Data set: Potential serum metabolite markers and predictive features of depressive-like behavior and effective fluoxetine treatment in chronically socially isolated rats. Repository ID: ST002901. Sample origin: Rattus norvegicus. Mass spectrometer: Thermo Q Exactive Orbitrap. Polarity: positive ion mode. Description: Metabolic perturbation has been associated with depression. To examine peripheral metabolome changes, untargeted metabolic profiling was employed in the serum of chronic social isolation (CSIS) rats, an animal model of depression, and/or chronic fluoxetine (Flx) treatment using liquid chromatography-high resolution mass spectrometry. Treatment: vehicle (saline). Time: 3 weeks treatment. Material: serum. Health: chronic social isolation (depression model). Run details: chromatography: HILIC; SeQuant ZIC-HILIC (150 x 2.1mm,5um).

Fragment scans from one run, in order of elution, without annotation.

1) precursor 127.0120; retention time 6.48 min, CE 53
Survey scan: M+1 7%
57.9526:131 60.9249:113 65.0387:130 76.9737:125 86.0968:158 89.0388:359
100.9970:205 127.0126:1000

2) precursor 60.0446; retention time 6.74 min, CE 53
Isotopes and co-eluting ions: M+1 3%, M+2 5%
60.0449:1000 60.0813:67

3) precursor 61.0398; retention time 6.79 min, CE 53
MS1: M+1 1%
61.0401:1000

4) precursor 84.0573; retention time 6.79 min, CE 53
56.0500:1000

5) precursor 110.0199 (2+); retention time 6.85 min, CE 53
59.3298:207 62.5843:213 71.6311:227 78.4572:252 91.9503:1000 112.8532:235
135.1813:239 137.4731:237 145.9041:246 184.5448:260

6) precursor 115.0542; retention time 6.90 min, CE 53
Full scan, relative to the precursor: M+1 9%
65.0392:92 70.0654:54 74.0605:68 89.0389:138 91.9522:70 115.0547:1000

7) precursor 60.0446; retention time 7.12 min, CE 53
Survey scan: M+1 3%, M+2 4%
60.0449:1000 60.0812:50

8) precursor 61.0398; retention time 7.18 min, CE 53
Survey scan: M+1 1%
61.0401:1000

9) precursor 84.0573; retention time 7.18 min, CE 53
56.0500:1000 74.0967:174

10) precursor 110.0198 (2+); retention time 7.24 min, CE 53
56.1473:674 60.1153:588 86.3923:757 87.0045:1000 88.4906:617 116.4776:731
116.4851:841 119.9929:689 161.1735:742

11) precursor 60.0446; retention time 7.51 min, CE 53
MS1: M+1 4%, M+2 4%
60.0449:1000 60.0812:87

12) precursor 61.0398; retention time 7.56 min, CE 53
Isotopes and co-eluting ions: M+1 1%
61.0401:1000

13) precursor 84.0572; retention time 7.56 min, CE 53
56.0499:1000 74.0966:252 82.0601:123 82.0650:186

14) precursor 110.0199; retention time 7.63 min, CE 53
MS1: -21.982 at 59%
50.7397:777 52.7764:948 55.1806:1000 62.3625:918 73.5663:994 99.5046:990

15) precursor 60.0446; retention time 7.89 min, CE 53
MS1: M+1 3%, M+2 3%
60.0449:1000 60.0812:101

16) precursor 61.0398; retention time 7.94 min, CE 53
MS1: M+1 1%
61.0401:1000

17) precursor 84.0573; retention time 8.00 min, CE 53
56.0500:1000 61.3689:137

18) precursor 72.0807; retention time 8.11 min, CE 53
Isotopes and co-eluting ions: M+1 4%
55.0547:15 72.0811:1000

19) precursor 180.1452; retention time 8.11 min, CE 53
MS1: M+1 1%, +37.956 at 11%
55.9349:43 56.9427:242 57.9351:46 58.0283:41 59.0680:45 60.0579:123
72.9375:278 73.0611:48 74.0868:246 77.0785:67 92.1105:1000 103.0855:58
113.9642:109 121.0963:45 131.9744:118 133.1372:263 139.1195:87 180.1463:714

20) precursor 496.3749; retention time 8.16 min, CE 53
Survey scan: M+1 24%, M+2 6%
77.1025:184 80.9028:184 91.9534:205 98.9845:598 322.3778:219 496.3812:1000

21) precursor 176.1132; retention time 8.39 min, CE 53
57.0525:58 85.0746:78 98.0780:118 100.0937:59 101.0696:177 111.0815:667
114.0730:22 129.1051:1000 176.1140:31

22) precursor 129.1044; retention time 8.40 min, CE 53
55.0368:29 57.0525:134 70.0557:17 83.0590:45 98.0780:246 100.0937:80
101.0696:382 110.0736:29 111.0653:141 111.0814:793 127.0893:19 129.1050:1000

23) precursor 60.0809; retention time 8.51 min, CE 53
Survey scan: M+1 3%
60.0449:662 60.0813:1000

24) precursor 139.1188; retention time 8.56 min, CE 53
91.9504:43 92.1105:1000 139.1195:32

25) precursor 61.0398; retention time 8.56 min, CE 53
61.0401:1000 61.0846:46

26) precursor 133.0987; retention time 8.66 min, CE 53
86.0967:214 87.1001:1000

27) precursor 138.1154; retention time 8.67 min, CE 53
52.8960:43 75.0759:124 91.1072:763 92.1106:1000 97.0655:40 113.9300:38

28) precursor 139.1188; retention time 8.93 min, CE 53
60.0570:36 61.0649:65 74.0869:240 92.1106:1000 139.1196:27

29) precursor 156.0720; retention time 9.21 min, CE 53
60.0571:1000 63.0178:987 77.0277:78 78.0674:37 91.0401:78 107.0658:103
109.0637:322 138.0491:209 156.0722:50

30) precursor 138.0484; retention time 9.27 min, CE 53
50.0147:23 57.0525:113 60.0440:60 61.0022:176 63.0178:1000 74.0053:74
75.0132:266 76.9970:46 78.0367:38 79.0125:44 89.0244:97 89.0422:124
91.0400:820 94.0317:23 108.0110:37 109.0506:31 138.0491:311
